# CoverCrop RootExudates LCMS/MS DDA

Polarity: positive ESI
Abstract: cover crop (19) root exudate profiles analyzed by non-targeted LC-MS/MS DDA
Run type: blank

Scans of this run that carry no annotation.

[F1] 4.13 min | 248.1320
1) 83.086,10
2) 91.053,24
3) 93.070,18
4) 103.055,18
5) 112.105,11
6) 112.114,69
7) 120.082,100
8) 129.070,9
9) 131.049,12
10) 148.115,17
11) 150.088,16
12) 166.085,23
13) 185.108,8
14) 186.131,10

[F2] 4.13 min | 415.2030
1) 112.114,39
2) 124.078,20
3) 213.109,55
4) 265.121,26
5) 271.152,100
6) 327.208,24
7) 327.218,45
8) 327.230,23
9) 328.219,19
10) 357.211,36
11) 362.144,25
12) 374.077,31
13) 397.189,35
14) 397.236,44

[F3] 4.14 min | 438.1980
1) 184.135,67
2) 207.064,17
3) 240.158,17
4) 265.088,28
5) 266.207,21
6) 284.226,22
7) 337.202,33
8) 340.248,100
9) 340.266,17
10) 341.248,19
11) 358.261,34
12) 420.192,21
13) 420.234,22
14) 421.237,17

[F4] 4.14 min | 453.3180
1) 97.089,4
2) 112.113,4
3) 114.090,6
4) 209.167,18
5) 228.163,4
6) 322.253,35
7) 323.249,5
8) 340.261,7
9) 341.248,4
10) 352.190,3
11) 365.197,7
12) 409.198,3
13) 435.333,100
14) 436.335,15

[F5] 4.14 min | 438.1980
1) 112.111,21
2) 166.131,29
3) 184.134,100
4) 207.072,27
5) 258.166,37
6) 266.210,47
7) 340.242,74
8) 340.258,48
9) 358.258,64
10) 420.208,36
11) 420.228,34
12) 420.272,21
13) 421.209,22
14) 438.193,26

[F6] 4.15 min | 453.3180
1) 114.094,8
2) 209.169,15
3) 226.191,3
4) 228.152,3
5) 228.164,6
6) 307.099,3
7) 322.251,39
8) 323.261,12
9) 340.260,4
10) 340.274,5
11) 435.333,100
12) 436.269,2
13) 436.336,31

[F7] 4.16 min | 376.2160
1) 108.080,39
2) 108.088,47
3) 123.077,36
4) 126.053,60
5) 164.104,35
6) 227.139,23
7) 232.207,21
8) 261.093,23
9) 294.071,35
10) 294.170,36
11) 295.178,31
12) 340.199,33
13) 340.216,32
14) 358.224,100

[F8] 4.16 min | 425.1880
1) 100.119,12
2) 205.123,14
3) 235.174,17
4) 265.105,12
5) 267.119,57
6) 305.165,13
7) 323.187,100
8) 324.186,13
9) 324.195,12
10) 337.197,17
11) 338.167,16
12) 363.221,12
13) 368.046,13
14) 408.249,15

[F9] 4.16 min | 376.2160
1) 144.071,50
2) 190.155,45
3) 255.066,97
4) 276.163,57
5) 294.121,41
6) 294.142,46
7) 294.170,79
8) 294.189,45
9) 337.099,45
10) 340.213,43
11) 341.218,69
12) 358.234,100
13) 358.254,58
14) 376.210,48

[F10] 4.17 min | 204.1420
1) 93.058,15
2) 93.069,10
3) 107.076,13
4) 119.085,10
5) 120.079,12
6) 122.098,100
7) 123.027,10
8) 123.033,9
9) 134.097,10
10) 145.104,13
11) 146.096,15
12) 147.079,11
13) 160.110,13
14) 160.118,12

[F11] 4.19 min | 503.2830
1) 87.046,13
2) 89.060,82
3) 89.071,12
4) 117.054,9
5) 133.088,100
6) 149.099,8
7) 157.090,18
8) 301.151,9
9) 318.139,14
10) 336.168,11
11) 350.077,8
12) 384.229,11
13) 388.224,12
14) 442.189,9

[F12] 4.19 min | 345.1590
1) 121.066,29
2) 123.042,19
3) 135.087,25
4) 139.074,19
5) 141.064,17
6) 155.069,26
7) 181.083,16
8) 183.063,71
9) 203.140,18
10) 213.105,100
11) 213.114,62
12) 227.130,16
13) 264.131,23
14) 345.157,17

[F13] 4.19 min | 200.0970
1) 55.055,10
2) 72.043,13
3) 72.048,18
4) 80.054,8
5) 82.029,11
6) 83.085,9
7) 95.027,8
8) 100.040,100
9) 105.070,12
10) 116.070,9
11) 117.937,9
12) 127.056,27
13) 128.060,8
14) 154.066,9

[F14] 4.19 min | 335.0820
1) 97.068,9
2) 120.080,8
3) 123.078,10
4) 162.126,11
5) 179.039,9
6) 191.063,10
7) 192.152,9
8) 202.120,11
9) 208.111,8
10) 215.053,100
11) 277.106,12
12) 277.125,10
13) 294.148,9
14) 295.113,11

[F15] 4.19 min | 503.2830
1) 87.046,5
2) 87.051,6
3) 89.061,66
4) 89.068,15
5) 131.076,7
6) 133.086,100
7) 134.090,5
8) 177.112,15
9) 195.099,4
10) 244.160,5
11) 276.129,5
12) 343.147,5
13) 355.112,5
14) 378.319,5

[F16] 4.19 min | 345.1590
1) 112.118,12
2) 138.071,13
3) 139.074,49
4) 139.081,16
5) 155.066,21
6) 155.074,41
7) 181.083,18
8) 183.066,62
9) 213.114,100
10) 214.114,12
11) 218.120,16
12) 263.144,13
13) 264.126,20
14) 300.160,12

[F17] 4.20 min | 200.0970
1) 55.054,29
2) 72.049,14
3) 83.086,45
4) 84.099,11
5) 96.964,10
6) 100.039,100
7) 100.047,20
8) 101.025,10
9) 112.997,11
10) 117.072,11
11) 127.058,10
12) 129.071,18
13) 133.101,11
14) 154.060,9

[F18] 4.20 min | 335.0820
1) 112.112,13
2) 129.083,13
3) 164.110,15
4) 165.094,13
5) 167.048,12
6) 204.137,12
7) 215.054,100
8) 235.118,13
9) 247.135,24
10) 253.116,12
11) 290.218,17
12) 295.115,20
13) 318.181,13
14) 318.212,24

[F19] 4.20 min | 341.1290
1) 112.113,7
2) 139.036,10
3) 147.092,6
4) 181.085,14
5) 183.066,8
6) 197.079,100
7) 198.086,6
8) 209.079,50
9) 235.131,7
10) 253.105,7
11) 253.141,45
12) 295.153,9
13) 323.150,13
14) 323.184,6

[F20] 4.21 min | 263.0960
1) 103.064,17
2) 108.087,20
3) 122.059,16
4) 123.079,12
5) 131.087,13
6) 134.092,17
7) 136.080,12
8) 157.105,12
9) 161.092,12
10) 182.125,45
11) 200.146,11
12) 205.077,47
13) 205.086,100
14) 246.186,23

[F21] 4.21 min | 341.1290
1) 112.115,7
2) 139.035,10
3) 139.042,8
4) 155.066,10
5) 181.089,12
6) 183.061,12
7) 183.070,12
8) 197.079,100
9) 198.086,9
10) 209.079,48
11) 235.133,19
12) 253.142,62
13) 305.133,9
14) 323.149,34

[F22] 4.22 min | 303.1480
1) 112.116,68
2) 121.063,60
3) 123.082,57
4) 161.064,60
5) 188.106,52
6) 192.174,50
7) 199.128,69
8) 200.901,60
9) 203.083,52
10) 204.120,50
11) 221.143,100
12) 227.176,63
13) 244.148,70
14) 245.149,50

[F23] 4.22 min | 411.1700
1) 107.093,31
2) 112.116,48
3) 181.060,20
4) 191.073,22
5) 223.107,23
6) 267.122,100
7) 305.170,29
8) 309.207,29
9) 312.087,22
10) 323.187,43
11) 324.184,33
12) 330.102,55
13) 393.187,23
14) 394.284,24

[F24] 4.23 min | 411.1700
1) 83.089,20
2) 112.115,43
3) 121.108,20
4) 209.077,28
5) 223.094,21
6) 229.073,22
7) 239.095,19
8) 267.127,47
9) 305.170,51
10) 309.172,23
11) 323.183,100
12) 349.200,23
13) 393.183,22
14) 394.250,30

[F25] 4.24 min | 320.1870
1) 110.099,5
2) 134.095,9
3) 148.113,13
4) 149.115,6
5) 192.140,5
6) 216.175,56
7) 217.177,7
8) 230.191,100
9) 231.198,32
10) 232.204,8
11) 238.148,9
12) 274.218,26
13) 274.229,8
14) 275.227,5

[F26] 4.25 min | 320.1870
1) 134.096,6
2) 148.114,13
3) 149.117,7
4) 149.125,4
5) 216.175,67
6) 217.177,6
7) 230.191,100
8) 231.200,51
9) 232.206,9
10) 238.142,4
11) 238.151,6
12) 274.216,22
13) 274.232,3
14) 302.211,3

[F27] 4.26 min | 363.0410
1) 149.024,78
2) 177.055,28
3) 182.154,28
4) 204.983,100
5) 205.082,65
6) 205.169,35
7) 207.064,37
8) 209.016,31
9) 247.060,51
10) 258.193,26
11) 264.132,60
12) 274.092,27
13) 305.144,26
14) 346.208,30

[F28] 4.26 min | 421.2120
1) 149.024,100
2) 149.032,26
3) 161.127,22
4) 162.139,22
5) 167.037,50
6) 180.106,23
7) 181.088,28
8) 207.066,93
9) 208.069,25
10) 271.094,23
11) 364.253,33
12) 386.234,31
13) 403.182,51
14) 403.241,25

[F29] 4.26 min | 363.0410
1) 114.099,23
2) 149.025,100
3) 171.006,35
4) 179.051,22
5) 204.137,24
6) 204.977,31
7) 204.987,31
8) 205.083,57
9) 207.065,22
10) 229.050,30
11) 247.053,28
12) 261.145,44
13) 284.106,23
14) 346.181,27

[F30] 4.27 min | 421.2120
1) 149.025,100
2) 162.136,20
3) 204.142,21
4) 207.062,91
5) 207.072,38
6) 208.179,14
7) 257.217,24
8) 277.101,23
9) 363.142,33
10) 375.446,25
11) 381.147,17
12) 403.139,18
13) 403.173,22
14) 404.214,24

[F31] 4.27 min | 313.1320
1) 112.109,7
2) 121.063,9
3) 123.042,26
4) 123.049,8
5) 181.082,100
6) 182.084,10
7) 183.062,42
8) 183.073,16
9) 189.010,13
10) 190.008,12
11) 209.112,7
12) 232.092,7
13) 251.157,7
14) 255.118,10

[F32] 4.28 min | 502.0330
1) 149.024,20
2) 219.950,5
3) 226.011,11
4) 242.010,6
5) 251.990,15
6) 269.997,10
7) 279.987,8
8) 295.988,5
9) 313.990,6
10) 323.968,5
11) 341.982,24
12) 357.017,6
13) 385.972,100
14) 386.977,17

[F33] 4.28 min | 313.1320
1) 95.047,8
2) 112.116,11
3) 114.092,7
4) 121.067,10
5) 123.043,57
6) 138.072,11
7) 174.045,8
8) 175.152,7
9) 181.084,100
10) 183.063,62
11) 189.006,12
12) 190.139,7
13) 209.049,7
14) 255.124,15

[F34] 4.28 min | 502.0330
1) 149.024,30
2) 220.957,6
3) 242.005,10
4) 251.987,14
5) 269.996,12
6) 279.980,7
7) 295.977,7
8) 313.991,7
9) 341.981,26
10) 342.982,7
11) 357.020,9
12) 385.973,100
13) 385.998,8
14) 386.975,15

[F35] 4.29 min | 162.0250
1) 65.038,100
2) 65.045,19
3) 75.022,9
4) 93.036,12
5) 103.013,8
6) 105.066,5
7) 105.075,7
8) 115.051,6
9) 120.089,5
10) 121.029,28
11) 127.062,8
12) 129.072,6
13) 132.064,6
14) 132.087,6

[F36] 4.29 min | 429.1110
1) 157.045,28
2) 157.052,69
3) 179.028,56
4) 179.037,100
5) 181.082,19
6) 215.052,63
7) 215.059,23
8) 215.093,56
9) 255.090,42
10) 325.085,37
11) 327.215,83
12) 371.096,90
13) 411.192,27
14) 412.223,22

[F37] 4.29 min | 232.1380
1) 83.087,9
2) 91.054,44
3) 91.060,26
4) 105.071,29
5) 115.056,21
6) 120.078,18
7) 120.087,15
8) 132.076,9
9) 132.088,14
10) 133.065,100
11) 134.071,7
12) 150.093,7
13) 150.098,7
14) 159.094,8

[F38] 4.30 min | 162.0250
1) 65.036,53
2) 65.041,72
3) 75.026,23
4) 91.054,38
5) 93.031,21
6) 105.068,11
7) 105.075,11
8) 115.055,25
9) 121.031,100
10) 122.034,22
11) 134.099,12
12) 136.024,11
13) 146.094,18
14) 146.104,13

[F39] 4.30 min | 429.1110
1) 112.115,16
2) 157.050,85
3) 179.031,89
4) 197.047,16
5) 215.056,100
6) 215.092,43
7) 255.084,86
8) 271.145,16
9) 271.157,18
10) 325.089,44
11) 326.091,20
12) 327.213,48
13) 371.104,17
14) 412.216,26

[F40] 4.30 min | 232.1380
1) 91.055,41
2) 95.060,5
3) 97.068,9
4) 105.070,12
5) 105.077,8
6) 115.055,8
7) 120.080,9
8) 121.082,7
9) 131.085,5
10) 132.078,16
11) 133.065,100
12) 145.105,9
13) 162.131,9
14) 172.117,8

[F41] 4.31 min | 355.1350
1) 125.020,6
2) 125.028,5
3) 149.023,14
4) 149.033,6
5) 163.074,11
6) 167.997,5
7) 181.087,11
8) 183.064,35
9) 204.982,22
10) 209.078,10
11) 223.096,100
12) 224.099,8
13) 267.125,9
14) 337.165,8

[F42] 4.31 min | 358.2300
1) 112.114,2
2) 121.102,3
3) 138.127,3
4) 142.121,3
5) 149.024,16
6) 166.123,43
7) 167.119,3
8) 167.130,2
9) 184.134,100
10) 185.136,6
11) 207.065,8
12) 240.164,2
13) 258.170,12
14) 276.183,8

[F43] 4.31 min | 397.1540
1) 112.116,22
2) 149.022,46
3) 209.076,27
4) 209.085,27
5) 223.092,26
6) 253.101,37
7) 283.119,27
8) 309.135,34
9) 309.166,100
10) 309.216,30
11) 310.170,21
12) 339.143,46
13) 357.019,57
14) 379.177,62

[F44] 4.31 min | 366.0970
1) 112.108,20
2) 129.054,73
3) 149.024,100
4) 204.965,26
5) 220.955,99
6) 223.092,24
7) 265.136,27
8) 277.073,61
9) 278.077,58
10) 309.130,27
11) 309.175,31
12) 348.244,21
13) 349.163,24
14) 349.177,49

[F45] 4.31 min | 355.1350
1) 112.114,5
2) 123.043,6
3) 125.022,15
4) 149.025,25
5) 163.074,12
6) 181.084,9
7) 183.064,34
8) 204.980,20
9) 204.990,6
10) 209.078,14
11) 223.095,100
12) 224.100,7
13) 267.121,6
14) 352.997,6

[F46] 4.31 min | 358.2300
1) 123.116,3
2) 131.086,3
3) 138.128,7
4) 142.124,3
5) 149.025,34
6) 149.095,3
7) 166.124,49
8) 184.133,100
9) 185.140,6
10) 204.982,4
11) 207.068,10
12) 258.165,6
13) 258.181,3
14) 276.182,9

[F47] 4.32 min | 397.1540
1) 95.053,38
2) 112.113,43
3) 121.065,39
4) 149.026,68
5) 207.067,39
6) 209.077,88
7) 223.095,57
8) 251.095,60
9) 253.104,100
10) 293.141,39
11) 321.146,47
12) 323.144,50
13) 357.020,67
14) 379.182,55

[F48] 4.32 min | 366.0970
1) 112.112,24
2) 123.043,24
3) 129.049,34
4) 129.057,28
5) 130.056,37
6) 149.023,100
7) 151.081,24
8) 176.966,36
9) 182.118,23
10) 207.063,27
11) 220.954,80
12) 278.073,62
13) 309.142,32
14) 309.165,36

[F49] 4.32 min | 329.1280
1) 95.047,29
2) 123.041,100
3) 125.023,28
4) 137.055,26
5) 181.083,98
6) 183.059,49
7) 183.067,27
8) 184.067,22
9) 197.077,99
10) 197.086,58
11) 223.094,26
12) 225.071,31
13) 255.121,79
14) 255.133,19

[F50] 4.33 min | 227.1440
1) 83.046,6
2) 83.090,8
3) 100.112,100
4) 111.045,6
5) 123.084,15
6) 126.102,7
7) 141.116,20
8) 143.120,10
9) 154.122,43
10) 182.154,60
11) 183.160,9
12) 199.180,13
13) 209.167,6
14) 225.159,12

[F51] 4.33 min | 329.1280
1) 80.024,10
2) 123.043,52
3) 137.058,35
4) 165.055,15
5) 174.120,11
6) 179.104,11
7) 181.083,51
8) 182.093,14
9) 183.064,100
10) 197.077,50
11) 197.089,14
12) 197.115,17
13) 223.098,13
14) 255.121,53

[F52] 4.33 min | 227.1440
1) 82.068,5
2) 83.087,14
3) 91.059,9
4) 92.080,6
5) 100.112,100
6) 123.083,10
7) 140.104,5
8) 141.115,13
9) 143.119,8
10) 154.124,53
11) 182.154,45
12) 199.185,8
13) 209.163,6
14) 225.167,11

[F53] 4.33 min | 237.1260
1) 79.054,12
2) 105.067,11
3) 108.056,9
4) 123.081,9
5) 131.091,10
6) 135.072,14
7) 138.097,13
8) 147.999,12
9) 148.110,19
10) 151.072,12
11) 154.980,100
12) 161.135,13
13) 173.099,9
14) 180.067,9

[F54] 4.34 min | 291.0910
1) 112.113,20
2) 114.097,31
3) 121.039,23
4) 133.101,20
5) 139.084,44
6) 141.069,20
7) 203.099,65
8) 203.110,69
9) 204.109,54
10) 234.191,33
11) 245.110,70
12) 245.124,100
13) 273.115,46
14) 274.172,20

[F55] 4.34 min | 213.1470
1) 79.991,50
2) 83.092,15
3) 93.987,100
4) 93.994,26
5) 111.990,19
6) 121.032,16
7) 131.931,18
8) 132.996,15
9) 149.025,40
10) 149.031,23
11) 154.121,19
12) 160.989,19
13) 204.976,17
14) 204.989,34

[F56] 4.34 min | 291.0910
1) 150.132,14
2) 161.061,14
3) 163.092,12
4) 164.075,16
5) 167.094,13
6) 191.000,14
7) 203.104,100
8) 204.105,17
9) 204.978,13
10) 205.024,16
11) 245.117,84
12) 245.127,21
13) 262.227,12
14) 273.108,13

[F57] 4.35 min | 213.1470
1) 79.991,59
2) 88.996,10
3) 92.019,10
4) 92.032,14
5) 93.988,100
6) 128.061,10
7) 142.069,11
8) 149.021,18
9) 151.083,12
10) 154.126,11
11) 160.992,14
12) 168.077,12
13) 182.159,11
14) 204.981,23

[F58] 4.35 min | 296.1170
1) 112.114,16
2) 123.045,11
3) 125.057,36
4) 162.103,10
5) 192.099,33
6) 192.109,19
7) 193.009,14
8) 196.064,9
9) 197.043,100
10) 214.075,14
11) 214.089,27
12) 237.004,11
13) 237.111,9
14) 238.110,20

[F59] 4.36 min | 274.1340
1) 83.087,73
2) 83.092,25
3) 99.012,26
4) 111.043,35
5) 111.082,41
6) 113.065,39
7) 116.036,21
8) 126.094,19
9) 147.117,25
10) 151.110,27
11) 170.115,100
12) 170.124,27
13) 175.113,27
14) 176.104,22

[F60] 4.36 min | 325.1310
1) 109.076,15
2) 123.077,15
3) 137.066,17
4) 177.060,27
5) 181.083,17
6) 193.086,69
7) 198.102,29
8) 209.081,16
9) 226.052,38
10) 237.109,46
11) 265.116,17
12) 267.122,100
13) 268.120,19
14) 307.155,21

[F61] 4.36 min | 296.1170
1) 112.114,15
2) 125.058,8
3) 149.027,9
4) 158.124,9
5) 191.038,7
6) 192.098,37
7) 193.009,10
8) 196.081,7
9) 197.043,100
10) 198.041,9
11) 198.049,15
12) 214.087,35
13) 238.112,24
14) 278.245,8

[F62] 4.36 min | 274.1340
1) 83.081,32
2) 83.088,98
3) 88.039,53
4) 100.119,20
5) 111.046,70
6) 111.080,24
7) 113.063,27
8) 116.035,25
9) 123.082,40
10) 126.090,32
11) 151.114,31
12) 170.119,100
13) 175.113,20
14) 193.120,26

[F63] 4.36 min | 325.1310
1) 123.041,47
2) 137.103,39
3) 181.093,32
4) 185.106,37
5) 193.085,100
6) 209.096,47
7) 219.110,30
8) 226.054,39
9) 237.112,36
10) 251.126,46
11) 267.116,76
12) 267.137,58
13) 279.131,43
14) 325.133,87

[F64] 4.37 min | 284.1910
1) 81.069,4
2) 93.072,4
3) 121.101,7
4) 131.085,5
5) 138.130,11
6) 148.113,9
7) 149.098,3
8) 166.123,74
9) 167.109,6
10) 167.127,7
11) 184.134,100
12) 185.139,7
13) 202.145,3
14) 204.981,7

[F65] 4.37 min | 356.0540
1) 100.111,15
2) 112.112,20
3) 112.118,9
4) 123.041,8
5) 149.023,33
6) 160.987,17
7) 160.999,9
8) 167.037,19
9) 204.981,100
10) 204.990,25
11) 209.128,9
12) 223.095,13
13) 269.148,10
14) 353.001,17

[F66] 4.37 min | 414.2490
1) 112.111,100
2) 149.025,36
3) 149.032,29
4) 156.143,32
5) 184.138,37
6) 213.113,33
7) 223.130,29
8) 271.149,45
9) 278.175,44
10) 327.215,72
11) 357.021,50
12) 378.263,75
13) 378.314,52
14) 396.273,88

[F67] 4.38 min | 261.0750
1) 96.050,17
2) 97.038,100
3) 97.044,44
4) 106.067,17
5) 123.118,18
6) 129.065,14
7) 131.089,24
8) 132.084,14
9) 145.066,19
10) 149.025,24
11) 174.097,15
12) 178.967,13
13) 180.097,16
14) 216.177,14

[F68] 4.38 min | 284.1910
1) 81.071,7
2) 93.069,4
3) 107.088,5
4) 121.102,6
5) 131.085,7
6) 138.130,16
7) 148.111,7
8) 149.096,5
9) 166.123,85
10) 167.113,4
11) 167.127,5
12) 184.133,100
13) 185.137,6
14) 204.981,8

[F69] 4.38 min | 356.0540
1) 100.114,14
2) 123.040,10
3) 149.022,21
4) 149.031,14
5) 181.085,8
6) 183.043,11
7) 196.142,8
8) 198.122,11
9) 204.981,100
10) 204.995,14
11) 205.989,8
12) 254.180,11
13) 269.134,10
14) 353.003,15

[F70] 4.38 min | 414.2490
1) 112.113,74
2) 149.023,31
3) 184.133,33
4) 223.131,26
5) 263.022,21
6) 269.134,25
7) 271.155,28
8) 282.142,35
9) 327.187,27
10) 327.224,39
11) 357.021,68
12) 378.267,45
13) 396.275,100
14) 397.274,24

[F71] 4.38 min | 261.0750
1) 70.027,18
2) 83.092,15
3) 97.041,100
4) 120.083,16
5) 128.059,16
6) 139.010,17
7) 156.107,15
8) 161.099,14
9) 163.120,27
10) 179.116,29
11) 180.099,14
12) 216.183,28
13) 220.121,14
14) 235.101,14

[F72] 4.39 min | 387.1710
1) 123.041,17
2) 165.052,4
3) 179.109,4
4) 181.084,19
5) 181.092,8
6) 183.062,43
7) 195.101,12
8) 196.104,3
9) 197.073,3
10) 197.084,6
11) 225.073,5
12) 229.068,7
13) 255.121,100
14) 256.123,6

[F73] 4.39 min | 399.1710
1) 112.111,9
2) 123.037,5
3) 123.043,5
4) 179.104,7
5) 181.084,23
6) 181.095,5
7) 183.065,18
8) 207.103,20
9) 209.080,29
10) 237.120,5
11) 253.103,9
12) 267.122,100
13) 268.130,8
14) 311.154,11

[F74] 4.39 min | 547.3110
1) 87.044,4
2) 89.060,73
3) 90.060,4
4) 133.086,100
5) 177.111,11
6) 177.121,6
7) 207.074,5
8) 291.127,3
9) 291.150,3
10) 328.253,5
11) 385.969,9
12) 385.990,3
13) 422.479,3
14) 435.175,3

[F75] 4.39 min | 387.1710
1) 112.115,5
2) 123.044,22
3) 125.017,4
4) 138.071,5
5) 139.076,6
6) 181.080,9
7) 181.089,6
8) 183.062,29
9) 195.101,9
10) 197.076,6
11) 197.084,5
12) 229.069,7
13) 255.120,100
14) 256.128,7

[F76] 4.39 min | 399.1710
1) 123.040,8
2) 179.108,10
3) 181.087,40
4) 182.087,5
5) 183.062,15
6) 207.099,17
7) 209.078,32
8) 210.081,5
9) 253.105,6
10) 253.120,5
11) 267.120,100
12) 268.128,14
13) 369.159,7
14) 399.167,10

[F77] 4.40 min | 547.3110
1) 89.059,85
2) 89.066,24
3) 99.044,9
4) 131.071,9
5) 133.086,100
6) 177.110,17
7) 177.116,7
8) 283.176,6
9) 337.212,11
10) 385.970,30
11) 417.190,6
12) 484.112,6
13) 497.057,7
14) 547.303,32

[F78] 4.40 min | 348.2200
1) 126.092,26
2) 136.111,13
3) 168.102,15
4) 178.158,12
5) 190.123,29
6) 207.163,100
7) 208.170,48
8) 208.180,13
9) 250.171,16
10) 250.184,16
11) 287.165,13
12) 330.214,13
13) 330.253,14
14) 348.221,21

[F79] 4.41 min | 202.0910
1) 91.060,16
2) 105.068,12
3) 115.057,37
4) 129.068,12
5) 142.078,20
6) 145.088,39
7) 158.098,100
8) 159.084,14
9) 159.097,36
10) 159.108,64
11) 160.084,14
12) 160.109,33
13) 160.118,16
14) 174.125,14

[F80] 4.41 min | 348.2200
1) 93.060,49
2) 108.082,44
3) 126.097,52
4) 167.040,41
5) 168.100,39
6) 177.076,66
7) 191.067,53
8) 201.132,44
9) 207.159,67
10) 207.169,55
11) 208.167,100
12) 247.129,39
13) 250.187,50
14) 266.143,44

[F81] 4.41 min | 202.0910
1) 91.053,18
2) 115.052,15
3) 128.059,14
4) 129.071,29
5) 141.076,15
6) 142.077,13
7) 145.087,12
8) 146.093,12
9) 158.095,38
10) 158.103,30
11) 159.104,100
12) 160.109,20
13) 174.066,11
14) 187.117,14

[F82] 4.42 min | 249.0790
1) 105.041,30
2) 106.042,31
3) 115.056,25
4) 120.085,23
5) 128.064,20
6) 129.071,62
7) 131.048,29
8) 131.053,44
9) 141.068,20
10) 157.063,56
11) 159.045,100
12) 167.116,21
13) 185.054,20
14) 185.066,26

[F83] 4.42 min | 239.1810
1) 83.084,20
2) 83.091,19
3) 91.055,14
4) 100.112,100
5) 105.073,10
6) 111.081,11
7) 112.109,63
8) 112.117,84
9) 113.116,11
10) 133.108,11
11) 135.083,26
12) 142.084,24
13) 157.133,42
14) 158.136,9

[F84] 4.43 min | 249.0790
1) 105.034,62
2) 123.082,17
3) 128.064,20
4) 129.069,48
5) 131.049,59
6) 131.090,29
7) 141.069,17
8) 157.066,73
9) 159.044,100
10) 159.053,30
11) 185.057,22
12) 186.075,19
13) 191.124,18
14) 195.061,18

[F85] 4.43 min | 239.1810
1) 83.082,15
2) 83.087,23
3) 91.055,12
4) 100.108,20
5) 100.116,42
6) 100.121,13
7) 105.068,10
8) 109.102,11
9) 111.084,7
10) 112.114,100
11) 113.115,14
12) 135.082,16
13) 157.132,53
14) 161.095,10

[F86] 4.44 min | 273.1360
1) 83.087,100
2) 109.066,76
3) 113.060,64
4) 113.069,64
5) 128.111,86
6) 135.083,93
7) 155.056,71
8) 170.114,64
9) 171.120,64
10) 175.109,73
11) 175.117,79
12) 181.042,86
13) 191.113,63
14) 192.138,73

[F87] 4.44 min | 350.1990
1) 112.113,34
2) 123.043,48
3) 123.080,86
4) 125.032,41
5) 135.081,100
6) 135.094,38
7) 149.095,59
8) 169.084,39
9) 189.133,33
10) 193.085,99
11) 249.112,36
12) 249.145,45
13) 293.139,50
14) 304.236,41

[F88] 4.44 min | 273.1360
1) 113.061,100
2) 123.121,53
3) 145.100,72
4) 150.140,44
5) 151.114,57
6) 153.069,42
7) 165.133,43
8) 170.129,62
9) 175.112,44
10) 191.116,96
11) 191.135,60
12) 192.103,66
13) 192.142,76
14) 201.170,42

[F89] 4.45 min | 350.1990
1) 123.080,68
2) 135.082,91
3) 137.105,47
4) 149.093,59
5) 149.101,48
6) 169.087,65
7) 193.089,74
8) 205.081,65
9) 205.091,73
10) 223.138,53
11) 249.107,88
12) 251.134,54
13) 293.145,100
14) 334.253,49

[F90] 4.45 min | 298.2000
1) 95.083,8
2) 97.100,6
3) 112.113,22
4) 114.093,6
5) 140.106,35
6) 140.113,9
7) 141.111,8
8) 158.118,23
9) 240.160,9
10) 240.198,100
11) 240.210,20
12) 241.198,11
13) 256.176,8
14) 281.167,8

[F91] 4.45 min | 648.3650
1) 89.062,28
2) 89.069,26
3) 133.086,45
4) 173.078,15
5) 173.085,15
6) 177.113,47
7) 301.172,18
8) 346.142,18
9) 411.230,15
10) 590.213,15
11) 629.330,18
12) 631.358,100
13) 632.362,20
14) 648.362,17
